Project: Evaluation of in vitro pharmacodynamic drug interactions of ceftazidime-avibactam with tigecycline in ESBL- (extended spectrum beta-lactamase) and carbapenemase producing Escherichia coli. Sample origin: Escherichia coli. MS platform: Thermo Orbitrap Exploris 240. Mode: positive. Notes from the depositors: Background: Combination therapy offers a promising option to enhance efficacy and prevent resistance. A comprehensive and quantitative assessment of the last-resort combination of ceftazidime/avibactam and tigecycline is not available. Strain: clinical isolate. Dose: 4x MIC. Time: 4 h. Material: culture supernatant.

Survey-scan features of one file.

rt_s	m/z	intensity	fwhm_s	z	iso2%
3	86.0962	3.2e6	5	-	-
4	72.0806	1.8e6	7	-	-
7	60.0442	7.5e5	7	-	-
8	86.0962	3.1e6	4	-	-
8	118.0860	2.3e6	4	-	-
8	72.0806	1.8e6	3	-	-
8	132.0653	1.7e6	5	-	-
9	131.1177	6.4e5	21	-	-
10	132.1017	4.9e6	5	-	-
10	86.0963	3.0e6	6	-	-
10	130.0496	9.8e5	12	-	-
12	72.0806	1.8e6	23	-	-
12	132.0653	1.7e6	4	-	-
13	150.0581	2.0e6	5	-	-
14	120.0653	1.7e6	18	-	-
14	117.0738	9.2e5	9	1	-
16	70.0650	2.9e6	14	-	-
18	60.0443	8.2e5	19	-	-
19	166.0860	3.8e6	23	-	-
19	104.0705	1.1e6	8	-	-
21	132.0653	1.8e6	5	-	-
21	100.0755	6.1e5	21	-	-
23	90.0548	1.7e6	19	-	-
23	120.0653	1.6e6	17	-	-
23	130.0497	1.0e6	9	-	-
25	106.0497	4.6e5	19	-	-
26	70.0650	2.9e6	23	-	-
26	118.0861	2.2e6	15	-	-
27	132.0653	1.8e6	10	-	-
28	132.1017	5.2e6	5	-	-
28	104.0705	1.1e6	6	-	-
31	60.0443	8.2e5	4	-	-
32	86.0963	3.2e6	19	-	-
34	118.0860	2.3e6	4	-	-
37	60.0443	8.4e5	20	-	-
39	118.0861	2.2e6	8	-	-
42	708.5103	1.7e6	7	1	14
42	530.3469	4.1e6	5	1	24
42	685.4342	8.9e5	9	-	-
42	654.3308	6.9e5	5	1	-
42	516.3313	6.6e5	5	1	-
42	528.3119	5.8e5	5	-	-
42	616.3837	5.0e5	6	1	-
42	778.5155	4.6e5	10	1	-
43	507.2711	5.8e6	5	1	14
43	523.2450	4.4e6	7	1	7
43	228.1956	3.6e6	8	1	-
43	468.3891	2.9e6	6	1	-
43	337.2006	2.9e6	6	-	-
43	556.4411	2.7e6	6	1	-
43	424.3629	2.7e6	6	1	-
43	226.1800	2.3e6	8	1	-
43	600.3523	2.0e6	6	1	-
43	529.3264	1.7e6	7	1	23
43	644.4933	1.7e6	6	1	-
43	133.1010	1.2e6	6	-	-
43	526.4306	1.2e6	6	1	-
43	189.1120	1.1e6	6	-	-
43	570.4566	1.1e6	6	1	-
43	354.3363	1.1e6	6	1	-
43	540.4462	1.1e6	6	1	-
43	130.0497	1.1e6	17	-	-
43	688.5194	1.1e6	6	1	-
43	482.4046	1.0e6	6	1	-
43	732.5453	1.0e6	5	1	-
43	614.4829	9.9e5	6	1	-
43	244.1905	9.7e5	9	1	-
43	380.3367	9.3e5	6	1	-
43	438.3786	9.3e5	6	1	-
43	496.4202	8.9e5	6	1	-
43	209.1534	8.8e5	6	-	-
43	352.3207	8.5e5	6	1	-
43	452.3943	8.0e5	6	1	-
43	543.3421	7.9e5	7	1	-
43	584.4724	7.5e5	6	1	-
43	628.4984	7.1e5	6	1	-
43	351.1799	6.9e5	7	-	-
43	406.2432	5.9e5	6	1	-
43	173.1323	5.8e5	7	-	-
43	191.1429	5.6e5	6	-	-
43	467.2788	5.3e5	6	1	-
43	171.1014	5.3e5	6	-	-
43	672.5244	5.1e5	6	1	-
43	408.3680	4.7e5	6	-	-
43	606.3628	4.7e5	7	1	-
43	198.1851	4.6e5	7	-	-
43	149.0959	4.6e5	6	-	-
44	512.4151	2.7e6	6	1	-
44	600.4673	1.9e6	6	1	6
44	336.3257	1.2e6	6	1	-
44	602.3585	1.1e6	5	1	-
44	363.3101	8.9e5	6	1	-
44	475.2969	7.3e5	8	-	-
44	658.5089	6.2e5	6	1	-
44	702.5350	5.2e5	6	-	-
45	536.1647	5.1e6	7	1	25
45	318.2399	1.4e6	6	-	-
45	279.2315	7.4e5	7	-	-
45	73.7175	6.4e5	7	-	-
45	320.2556	4.9e5	6	-	-
